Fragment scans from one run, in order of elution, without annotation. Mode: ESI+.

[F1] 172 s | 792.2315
strong (>30%): 792.232
medium (5-30%): 313.059 314.063 355.070 356.074 415.092 416.096 434.105 611.166 612.169 672.194
weak (<5%): 295.049 296.054 331.071 373.081 374.083 433.103 542.164

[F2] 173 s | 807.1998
strong (>30%): 153.091 343.047 369.063 395.043 413.053 431.063
medium (5-30%): 233.983 234.989 311.021 329.033 347.021 371.043 378.024 379.028 387.074 412.047
weak (<5%): 135.081 430.057

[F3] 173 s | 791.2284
strong (>30%): 355.070 791.228
medium (5-30%): 313.059 331.071 373.080 415.092 433.102 611.165 671.186
weak (<5%): 269.069 271.049 289.059 295.050 334.065 343.070 475.109 541.159 629.177

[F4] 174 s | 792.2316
strong (>30%): 792.232
medium (5-30%): 313.060 314.061 334.296 334.331 355.070 356.073 373.081 374.085 415.092 416.097 434.107 612.169 672.189 746.238
weak (<5%): 331.069 433.105 611.165

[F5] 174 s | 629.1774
strong (>30%): 313.060 355.070
medium (5-30%): 153.091 253.039 269.070 271.049 289.059 295.049 331.070 369.062 373.081 395.044 413.053 415.092 423.134 431.065 433.103
weak (<5%): 287.080

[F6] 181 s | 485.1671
strong (>30%): 367.136
medium (5-30%): 187.058 221.079 385.147
weak (<5%): 321.131

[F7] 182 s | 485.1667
strong (>30%): 367.136
medium (5-30%): 187.058 221.079 385.147 485.161
weak (<5%): 185.043 321.132

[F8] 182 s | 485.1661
strong (>30%): 367.136
medium (5-30%): 187.058 221.079 385.147
weak (<5%): 321.131

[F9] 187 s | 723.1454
strong (>30%): 219.018 381.050 399.060
medium (5-30%): 143.002 161.013 177.007 201.007 237.028 297.027 333.029 334.322 334.362 561.092
weak (<5%): 154.093 194.779 257.802 543.577 575.782

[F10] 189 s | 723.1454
strong (>30%): 219.018 381.050 399.060
medium (5-30%): 161.012 201.007 237.028 333.030 561.091
weak (<5%): 143.002 255.017 273.029 297.029 321.030 323.045 351.037 363.041 417.070 543.102

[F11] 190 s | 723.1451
strong (>30%): 219.018 381.049 399.060
medium (5-30%): 161.012 201.007 237.028 333.028 363.036 561.092
weak (<5%): 98.976 143.002 255.017 273.029 297.029 321.028 422.075 543.104 723.146

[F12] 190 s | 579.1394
strong (>30%): 219.018 399.060
medium (5-30%): 201.007 225.230 237.027 333.027 381.048 417.087 435.096 579.133
weak (<5%): 58.064 69.009 81.032 184.964 255.017 273.066 433.171

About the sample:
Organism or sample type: Penstemon hirsutus
Acquired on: Orbitrap Fusion
Setting: botanical garden, adult live plants
Material: flower
Project: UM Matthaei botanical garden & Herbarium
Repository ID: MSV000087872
